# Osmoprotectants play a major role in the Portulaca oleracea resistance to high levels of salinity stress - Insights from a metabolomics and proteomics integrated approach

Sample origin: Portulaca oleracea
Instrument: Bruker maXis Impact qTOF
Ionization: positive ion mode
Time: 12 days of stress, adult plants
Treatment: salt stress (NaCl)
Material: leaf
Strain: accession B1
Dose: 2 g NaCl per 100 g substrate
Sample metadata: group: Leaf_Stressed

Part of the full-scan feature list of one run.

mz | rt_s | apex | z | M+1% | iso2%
922.010 | 4 | 1.0e6 | 1 | 17 | -
1221.991 | 4 | 9.7e5 | - | - | -
622.029 | 4 | 9.4e5 | 1 | 10 | -
335.331 | 5 | 1.6e5 | 1 | 25 | -
321.315 | 5 | 1.5e5 | 1 | 21 | -
307.300 | 5 | 1.5e5 | 1 | 20 | -
293.284 | 5 | 1.5e5 | 1 | 20 | -
291.268 | 5 | 1.1e5 | 1 | 20 | -
295.299 | 5 | 8.5e4 | - | - | -
363.362 | 5 | 4.5e4 | 1 | 33 | -
349.347 | 5 | 3.9e4 | 1 | 31 | -
323.330 | 5 | 3.7e4 | 1 | 29 | -
287.236 | 5 | 2.7e4 | 1 | 24 | -
303.268 | 5 | 2.6e4 | 1 | 21 | -
375.362 | 5 | 2.3e4 | 1 | 30 | -
333.315 | 5 | 2.2e4 | 1 | 31 | -
347.330 | 5 | 2.2e4 | 1 | 30 | -
315.268 | 5 | 1.9e4 | 1 | 28 | -
305.283 | 5 | 1.8e4 | 1 | 25 | -
361.346 | 5 | 1.8e4 | 1 | 28 | -
331.299 | 5 | 1.7e4 | 1 | 28 | -
317.284 | 5 | 1.7e4 | 1 | 24 | -
447.347 | 5 | 1.4e4 | 1 | 32 | -
301.252 | 5 | 1.1e4 | 1 | 28 | -
548.503 | 5 | 9.5e3 | 1 | 43 | -
377.377 | 5 | 8.2e3 | 1 | 26 | -
343.299 | 5 | 8.2e3 | 1 | 23 | -
329.283 | 5 | 8.0e3 | - | - | -
475.414 | 5 | 7.2e3 | 1 | 31 | -
359.330 | 5 | 7.1e3 | 1 | 32 | -
403.393 | 5 | 7.1e3 | 1 | 36 | -
405.409 | 5 | 6.7e3 | 1 | 28 | -
694.141 | 5 | 6.7e3 | - | - | -
419.315 | 5 | 6.1e3 | 1 | 37 | -
345.314 | 5 | 6.1e3 | - | - | -
371.326 | 5 | 6.0e3 | - | - | -
373.346 | 5 | 6.0e3 | 1 | 35 | -
379.393 | 5 | 5.9e3 | 1 | 24 | -
389.377 | 5 | 5.2e3 | - | - | -
387.362 | 5 | 4.9e3 | - | - | -
357.314 | 5 | 4.6e3 | 1 | 40 | -
391.393 | 5 | 4.3e3 | 1 | 43 | -
407.424 | 5 | 4.2e3 | - | - | -
385.346 | 5 | 4.1e3 | 1 | 26 | -
401.377 | 5 | 4.0e3 | - | - | -
399.359 | 5 | 3.9e3 | - | - | -
419.424 | 5 | 3.7e3 | 1 | 45 | -
292.154 | 5 | 3.7e3 | - | - | -
310.236 | 5 | 3.1e3 | - | - | -
433.440 | 5 | 3.0e3 | - | - | -
415.393 | 5 | 2.7e3 | - | - | -
383.332 | 5 | 2.4e3 | - | - | -
501.468 | 5 | 2.4e3 | - | - | -
447.455 | 5 | 2.4e3 | - | - | -
369.315 | 5 | 2.4e3 | - | - | -
1057.983 | 5 | 2.3e3 | - | - | -
585.560 | 5 | 2.3e3 | - | - | -
293.175 | 5 | 1.7e5 | 1 | 19 | -
294.206 | 5 | 6.5e4 | 1 | 19 | -
663.454 | 5 | 3.5e4 | 1 | 44 | 14
289.252 | 5 | 2.5e4 | 1 | 23 | -
652.498 | 5 | 1.6e4 | 1 | 42 | 18
680.480 | 5 | 1.5e4 | 1 | 40 | 16
522.597 | 5 | 1.3e4 | 1 | 35 | 11
550.628 | 5 | 1.3e4 | 1 | 43 | 14
608.473 | 5 | 1.3e4 | 1 | 50 | -
310.201 | 5 | 1.2e4 | - | - | -
368.425 | 5 | 9.9e3 | 1 | 27 | -
564.446 | 5 | 9.3e3 | 1 | 38 | -
309.279 | 5 | 9.3e3 | 1 | 24 | -
740.551 | 5 | 9.1e3 | 1 | 42 | -
626.660 | 5 | 8.1e3 | 1 | 55 | -
598.628 | 5 | 6.8e3 | 1 | 52 | -
363.311 | 5 | 6.2e3 | - | - | -
694.508 | 5 | 6.1e3 | 1 | 43 | -
285.220 | 5 | 6.1e3 | 1 | 24 | -
606.456 | 5 | 5.8e3 | - | - | -
1307.967 | 5 | 5.4e3 | 1 | 36 | -
1557.951 | 5 | 5.1e3 | 1 | 44 | -
305.247 | 5 | 5.1e3 | - | - | -
313.252 | 5 | 5.1e3 | - | - | -
304.299 | 5 | 4.9e3 | - | - | -
337.311 | 5 | 4.7e3 | - | - | -
325.201 | 5 | 4.6e3 | - | - | -
784.577 | 5 | 4.1e3 | 1 | 41 | -
299.237 | 5 | 4.1e3 | - | - | -
301.215 | 5 | 3.9e3 | - | - | -
327.269 | 5 | 3.8e3 | - | - | -
326.269 | 5 | 3.8e3 | - | - | -
562.431 | 5 | 3.3e3 | - | - | -
311.293 | 5 | 3.3e3 | - | - | -
388.394 | 5 | 3.1e3 | - | - | -
312.252 | 5 | 2.8e3 | - | - | -
309.169 | 5 | 2.7e3 | - | - | -
328.321 | 5 | 2.6e3 | - | - | -
542.353 | 5 | 2.5e3 | - | - | -
502.373 | 5 | 2.4e3 | - | - | -
634.451 | 5 | 2.4e3 | - | - | -
586.378 | 5 | 2.4e3 | - | - | -
300.289 | 5 | 2.3e3 | - | - | -
1310.976 | 5 | 2.3e3 | - | - | -
958.753 | 5 | 2.3e3 | - | - | -
298.273 | 5 | 2.2e3 | - | - | -
322.048 | 6 | 3.3e5 | 1 | 6 | 1
696.525 | 6 | 1.4e4 | 1 | 45 | -
299.161 | 6 | 1.1e4 | 1 | 24 | -
354.284 | 6 | 8.2e3 | - | - | -
650.483 | 6 | 6.4e3 | 1 | 37 | -
297.240 | 6 | 5.1e3 | - | - | -
285.334 | 6 | 4.8e3 | - | - | -
298.238 | 6 | 4.7e3 | - | - | -
292.191 | 6 | 4.0e3 | - | - | -
337.251 | 6 | 3.8e3 | - | - | -
301.141 | 6 | 3.6e3 | - | - | -
520.420 | 6 | 3.5e3 | - | - | -
315.156 | 6 | 3.2e3 | - | - | -
312.362 | 6 | 3.1e3 | - | - | -
738.535 | 6 | 2.9e3 | 1 | 42 | -
570.598 | 6 | 2.9e3 | 1 | 45 | -
370.222 | 6 | 2.8e3 | - | - | -
590.424 | 6 | 2.5e3 | - | - | -
340.393 | 6 | 2.4e3 | - | - | -
356.352 | 6 | 2.4e3 | - | - | -
430.914 | 6 | 6.1e4 | 1 | 6 | -
446.887 | 6 | 1.2e4 | - | - | -
838.836 | 6 | 9.6e3 | - | - | -
566.888 | 6 | 7.4e3 | - | - | -
702.862 | 6 | 7.1e3 | - | - | -
974.810 | 6 | 7.0e3 | - | - | -
294.938 | 6 | 6.3e3 | - | - | -
1110.786 | 6 | 4.3e3 | - | - | -
352.897 | 6 | 3.7e3 | - | - | -
854.809 | 6 | 3.7e3 | - | - | -
289.180 | 6 | 3.2e3 | - | - | -
990.785 | 6 | 2.8e3 | - | - | -
1246.762 | 6 | 2.4e3 | - | - | -
323.331 | 7 | 3.1e4 | 1 | 27 | -
351.361 | 7 | 4.9e3 | - | - | -
337.338 | 7 | 4.7e3 | - | - | -
379.394 | 7 | 4.3e3 | - | - | -
695.144 | 7 | 3.7e3 | - | - | -
622.029 | 7 | 6.4e5 | 1 | 11 | 2
922.010 | 7 | 6.2e5 | 1 | 16 | 2
1221.990 | 7 | 3.8e5 | 1 | 21 | 4
1521.971 | 7 | 1.7e5 | 1 | 30 | 5
295.299 | 7 | 6.4e4 | 1 | 21 | -
1194.817 | 7 | 4.9e3 | 1 | 97 | 44
959.964 | 9 | 4.5e3 | 1 | 29 | -
659.984 | 9 | 3.3e3 | - | - | -
1259.945 | 9 | 4.1e3 | - | - | -
1559.927 | 9 | 3.9e3 | 1 | 40 | -
310.912 | 23 | 2.3e3 | - | - | -
469.329 | 30 | 2.9e3 | - | - | -
294.938 | 35 | 4.2e3 | - | - | -
288.921 | 42 | 3.7e3 | - | - | -
485.303 | 48 | 2.8e3 | - | - | -
329.172 | 55 | 2.5e3 | 1 | 30 | -
339.105 | 56 | 1.5e4 | 1 | 20 | -
365.105 | 56 | 1.1e4 | 1 | 17 | -
379.100 | 56 | 6.5e3 | 1 | 23 | -
713.329 | 56 | 3.0e3 | - | - | -
693.304 | 56 | 2.4e3 | - | - | -
355.079 | 57 | 8.1e3 | 1 | 20 | 9
433.146 | 57 | 7.9e3 | 1 | 26 | -
727.349 | 57 | 5.0e3 | 1 | 49 | -
463.157 | 57 | 4.8e3 | 1 | 28 | -
334.150 | 57 | 3.9e3 | - | - | -
325.090 | 57 | 3.6e3 | 1 | 28 | -
725.333 | 57 | 3.4e3 | 1 | 34 | -
757.360 | 57 | 3.0e3 | 1 | 43 | -
697.338 | 57 | 2.7e3 | 1 | 49 | -
738.390 | 57 | 2.5e3 | 1 | 49 | -
395.074 | 57 | 4.4e3 | 1 | 17 | -
415.136 | 57 | 4.2e3 | 1 | 32 | -
431.110 | 57 | 3.9e3 | 1 | 21 | -
381.081 | 57 | 3.8e3 | - | - | -
722.394 | 57 | 3.7e3 | 1 | 43 | -
695.322 | 57 | 3.6e3 | - | - | -
449.121 | 57 | 3.1e3 | 1 | 30 | -
323.110 | 57 | 3.0e3 | - | - | -
752.405 | 57 | 3.0e3 | 1 | 47 | -
711.302 | 58 | 2.9e3 | 1 | 54 | -
375.146 | 58 | 2.3e3 | - | - | -
357.118 | 58 | 2.3e3 | - | - | -
773.335 | 58 | 2.3e3 | 1 | 64 | -
411.198 | 58 | 5.8e3 | 1 | 23 | -
411.157 | 58 | 4.6e3 | 1 | 24 | -
427.138 | 58 | 4.2e3 | - | - | -
858.995 | 58 | 3.4e3 | 2 | 74 | -
397.133 | 58 | 2.6e3 | 1 | 26 | -
453.174 | 58 | 2.5e3 | 1 | 25 | -
425.158 | 59 | 7.6e3 | - | - | -
1144.658 | 59 | 7.0e3 | 3 | 163 | -
409.183 | 59 | 6.1e3 | 1 | 39 | -
427.172 | 59 | 4.6e3 | 1 | 22 | -
859.246 | 59 | 4.1e3 | - | - | -
326.232 | 59 | 7.3e3 | 1 | 24 | -
320.185 | 59 | 4.6e3 | 1 | 24 | -
371.147 | 59 | 4.3e3 | 1 | 29 | 33
488.286 | 59 | 2.6e3 | - | - | -
355.173 | 60 | 3.6e3 | 1 | 33 | -
345.140 | 60 | 3.4e3 | - | - | -
364.209 | 60 | 2.4e3 | - | - | -
378.169 | 60 | 6.6e3 | 1 | 24 | -
340.212 | 60 | 6.0e3 | 1 | 29 | -
324.216 | 60 | 4.2e3 | 1 | 27 | -
420.223 | 60 | 2.3e3 | - | - | -
322.201 | 61 | 1.2e4 | 1 | 24 | -
304.191 | 61 | 8.9e3 | 1 | 23 | -
362.194 | 61 | 8.9e3 | 1 | 29 | -
291.195 | 67 | 3.0e3 | 1 | 33 | -
920.521 | 68 | 2.8e3 | 1 | 58 | -
909.480 | 68 | 2.8e3 | 1 | 53 | -
415.212 | 68 | 2.3e3 | - | - | -
904.524 | 68 | 2.9e3 | 1 | 54 | -
1083.575 | 68 | 2.4e3 | - | - | -
934.536 | 69 | 5.1e3 | 1 | 62 | -
939.492 | 69 | 3.1e3 | 1 | 69 | -
1076.898 | 69 | 2.9e3 | 3 | 149 | -
318.300 | 70 | 6.1e3 | 1 | 25 | -
325.144 | 70 | 4.3e3 | 1 | 30 | -
1082.907 | 70 | 3.0e3 | 1 | 45 | -
1083.241 | 70 | 2.9e3 | - | - | -
763.417 | 72 | 8.3e3 | 1 | 57 | -
758.468 | 72 | 8.1e3 | 1 | 41 | -
779.398 | 72 | 2.5e3 | 1 | 43 | -
747.428 | 73 | 1.5e4 | 1 | 38 | -
742.472 | 73 | 9.5e3 | 1 | 44 | -
293.210 | 73 | 3.0e3 | - | - | -
537.303 | 73 | 9.6e3 | 1 | 38 | -
353.269 | 73 | 6.1e3 | 1 | 26 | -
553.277 | 73 | 4.9e3 | 1 | 32 | -
793.413 | 73 | 4.6e3 | 1 | 55 | -
532.347 | 73 | 2.6e3 | 1 | 47 | -
777.439 | 74 | 1.8e4 | 1 | 45 | -
772.483 | 74 | 1.8e4 | 1 | 52 | -
761.387 | 74 | 4.2e3 | 1 | 47 | -
285.334 | 74 | 2.8e3 | - | - | -
1018.811 | 74 | 2.4e3 | - | - | -
745.412 | 74 | 1.4e4 | 1 | 48 | -
740.457 | 74 | 6.4e3 | 1 | 50 | -
760.482 | 76 | 3.2e3 | 1 | 44 | 23
1039.833 | 76 | 2.7e3 | 2 | 71 | -
765.432 | 76 | 3.2e3 | 1 | 59 | -
749.441 | 77 | 4.8e3 | 1 | 41 | -
744.487 | 77 | 2.6e3 | 1 | 54 | -
1039.582 | 77 | 2.5e3 | 2 | 101 | -
539.319 | 77 | 2.4e3 | 1 | 37 | -
779.451 | 78 | 5.7e3 | 1 | 36 | 23
774.496 | 78 | 4.9e3 | 1 | 52 | -
619.434 | 78 | 3.7e3 | 1 | 49 | -
728.448 | 79 | 2.7e3 | - | - | -
618.428 | 79 | 5.2e3 | - | - | -
409.274 | 80 | 9.3e3 | 1 | 31 | 9
431.254 | 80 | 2.5e3 | - | - | -
717.418 | 81 | 3.9e3 | 1 | 54 | 19
615.404 | 81 | 2.5e3 | - | - | -
712.461 | 82 | 2.7e3 | 1 | 50 | -
704.449 | 83 | 2.4e3 | 1 | 59 | -
633.415 | 83 | 2.2e3 | 1 | 54 | -
731.435 | 83 | 3.3e3 | 1 | 51 | -
730.465 | 83 | 2.7e3 | - | - | -
639.381 | 84 | 3.4e3 | 1 | 57 | 29
726.478 | 84 | 2.5e3 | 1 | 44 | -
583.415 | 85 | 8.3e3 | 1 | 60 | -
602.428 | 85 | 7.9e3 | 1 | 27 | -
565.405 | 85 | 3.9e3 | 1 | 45 | -
393.280 | 86 | 3.0e3 | 1 | 39 | -
623.406 | 86 | 3.8e3 | 1 | 48 | -
599.409 | 87 | 3.2e3 | - | - | -
600.417 | 87 | 3.4e4 | - | - | -
601.423 | 87 | 2.2e4 | - | - | -
824.550 | 91 | 4.0e3 | 1 | 59 | -
829.505 | 92 | 3.8e3 | 1 | 57 | -
401.284 | 93 | 3.5e3 | 1 | 37 | -
786.491 | 94 | 3.2e3 | 1 | 52 | 25
828.538 | 94 | 2.8e3 | - | - | -
813.513 | 95 | 2.8e3 | 1 | 47 | -
353.266 | 96 | 3.0e3 | - | - | -
294.938 | 97 | 3.4e3 | - | - | -
304.261 | 98 | 2.4e3 | - | - | -
811.497 | 101 | 3.6e3 | 1 | 47 | -
806.543 | 101 | 2.6e3 | 1 | 59 | -
934.640 | 101 | 2.2e3 | 1 | 77 | -
762.491 | 101 | 4.1e3 | 1 | 73 | 22
856.523 | 102 | 3.3e3 | 1 | 53 | 26
321.206 | 103 | 2.9e3 | - | - | -
569.381 | 103 | 4.0e3 | - | - | -
804.538 | 103 | 2.6e3 | 1 | 46 | -
814.558 | 105 | 2.3e3 | - | - | -
288.921 | 106 | 3.3e3 | - | - | -
623.407 | 106 | 4.4e3 | 1 | 44 | -
601.424 | 107 | 2.6e4 | 1 | 41 | 9
639.382 | 107 | 5.2e3 | - | - | -
640.385 | 108 | 3.3e3 | - | - | -
813.512 | 109 | 2.5e3 | - | - | -
381.298 | 112 | 3.2e3 | - | - | -
310.311 | 114 | 4.7e3 | 1 | 29 | -
600.418 | 114 | 1.9e4 | - | - | -
939.547 | 114 | 2.7e3 | 1 | 74 | -
585.355 | 118 | 5.4e3 | 1 | 39 | -
740.522 | 119 | 2.7e3 | 1 | 65 | -
710.475 | 119 | 2.7e3 | 1 | 68 | -
413.267 | 120 | 1.9e4 | 1 | 26 | 7
429.241 | 120 | 1.1e4 | 1 | 29 | 15
834.539 | 122 | 9.0e3 | 1 | 53 | 24
391.285 | 123 | 2.4e4 | 1 | 30 | 9
760.511 | 124 | 3.7e3 | 1 | 40 | -
959.571 | 125 | 3.9e5 | 1 | 51 | 15
975.543 | 125 | 4.0e4 | 1 | 59 | 26
954.615 | 125 | 3.0e5 | 1 | 49 | 15
585.429 | 125 | 4.5e3 | 1 | 43 | -
860.555 | 125 | 3.5e3 | 1 | 53 | 21
613.482 | 125 | 2.7e3 | 1 | 49 | -
1027.556 | 126 | 5.3e3 | 1 | 58 | 25
963.582 | 126 | 3.5e3 | 1 | 40 | -
1095.542 | 126 | 2.9e3 | - | - | -
850.543 | 128 | 4.0e3 | - | - | -
833.518 | 128 | 2.9e3 | - | - | -
585.355 | 129 | 4.9e3 | 1 | 52 | 17
294.938 | 131 | 2.3e3 | - | - | -
712.491 | 132 | 5.9e3 | 1 | 54 | 13
762.527 | 132 | 5.6e3 | 1 | 45 | 19
593.275 | 132 | 3.6e3 | 1 | 43 | -
745.500 | 133 | 3.6e3 | 1 | 46 | -
288.921 | 133 | 2.3e3 | - | - | -
573.487 | 134 | 3.0e3 | 1 | 47 | -
584.423 | 134 | 3.6e3 | - | - | -
338.342 | 136 | 1.6e5 | 1 | 23 | 3
360.324 | 136 | 3.0e4 | 1 | 24 | 4
376.298 | 136 | 1.0e4 | 1 | 34 | 12
321.315 | 136 | 7.6e3 | 1 | 34 | -
675.676 | 136 | 3.6e3 | 1 | 51 | -
591.418 | 139 | 2.8e3 | 1 | 54 | -
551.425 | 139 | 8.0e4 | 1 | 45 | 10
568.428 | 139 | 7.9e4 | - | - | -
599.446 | 139 | 3.8e3 | 1 | 52 | -
956.630 | 140 | 3.0e4 | 1 | 60 | 23
961.585 | 140 | 3.5e4 | 1 | 56 | 24
977.559 | 140 | 4.3e3 | 1 | 70 | 32
459.362 | 140 | 3.4e3 | - | - | -
569.433 | 141 | 4.4e4 | 1 | 30 | 7
476.365 | 141 | 2.4e3 | - | - | -
835.533 | 142 | 3.6e3 | - | - | -
852.559 | 143 | 5.0e3 | 1 | 55 | 17
419.316 | 143 | 3.0e3 | 1 | 40 | -
309.279 | 144 | 3.7e3 | 1 | 31 | -
736.491 | 145 | 6.2e3 | 1 | 52 | 18
688.491 | 145 | 3.2e3 | 1 | 64 | -
862.570 | 146 | 3.2e3 | 1 | 62 | 38
778.538 | 147 | 9.2e4 | 1 | 48 | 14
800.524 | 148 | 1.1e4 | 1 | 27 | 10
815.495 | 149 | 1.5e4 | 1 | 35 | 21
798.521 | 149 | 1.4e5 | 1 | 28 | -
714.507 | 149 | 7.8e3 | 1 | 44 | 16
764.543 | 149 | 5.0e3 | 1 | 44 | 25
812.555 | 150 | 1.5e4 | 1 | 65 | -
747.517 | 150 | 3.1e3 | 1 | 63 | -
575.503 | 150 | 2.6e3 | - | - | -
797.518 | 151 | 3.1e5 | - | - | -
613.482 | 151 | 6.1e4 | 1 | 44 | 11
775.535 | 151 | 1.2e4 | 1 | 53 | 18
335.258 | 151 | 7.8e3 | 1 | 26 | -
1567.091 | 151 | 6.4e3 | 1 | 106 | 55
595.470 | 151 | 3.4e3 | 1 | 36 | -
793.273 | 151 | 3.4e3 | 1 | 61 | -
792.988 | 151 | 2.4e3 | - | - | -
792.563 | 151 | 9.0e5 | 1 | 45 | 11
1572.046 | 151 | 2.6e4 | 1 | 109 | 54
865.504 | 151 | 5.2e3 | 1 | 51 | -
1588.020 | 152 | 2.8e3 | 1 | 108 | 64
933.490 | 152 | 2.5e3 | - | - | -
917.468 | 152 | 2.2e3 | 1 | 53 | -
813.491 | 152 | 7.3e4 | 1 | 50 | -
445.368 | 152 | 7.1e4 | 1 | 35 | 8
549.488 | 152 | 9.9e3 | 1 | 41 | 13
721.501 | 152 | 9.3e3 | 1 | 51 | 16
738.529 | 152 | 6.4e3 | 1 | 54 | 25
307.299 | 152 | 3.6e3 | - | - | -
463.378 | 153 | 3.5e3 | 1 | 45 | -
289.289 | 153 | 2.9e3 | - | - | -
743.482 | 153 | 3.2e3 | 1 | 40 | -
485.360 | 154 | 1.3e4 | 1 | 40 | 8
501.335 | 154 | 7.1e3 | 1 | 46 | 15
932.630 | 154 | 1.3e4 | - | - | -
838.571 | 154 | 4.2e3 | 1 | 58 | 21
937.586 | 156 | 1.6e4 | 1 | 47 | 20
933.634 | 156 | 6.7e3 | 1 | 48 | -
963.601 | 158 | 1.4e4 | 1 | 63 | 26
958.646 | 158 | 1.1e4 | 1 | 61 | 22
754.537 | 159 | 2.4e3 | 1 | 54 | -
607.391 | 159 | 2.3e3 | - | - | -
568.428 | 160 | 5.3e4 | 1 | 47 | 13
597.413 | 160 | 5.4e3 | 1 | 43 | -
395.367 | 160 | 4.2e3 | - | - | -
469.329 | 160 | 2.4e3 | - | - | -
613.387 | 161 | 3.0e3 | 1 | 52 | 28
580.458 | 162 | 3.4e3 | - | - | -
396.371 | 162 | 2.3e3 | - | - | -
383.368 | 162 | 9.5e3 | 1 | 39 | -
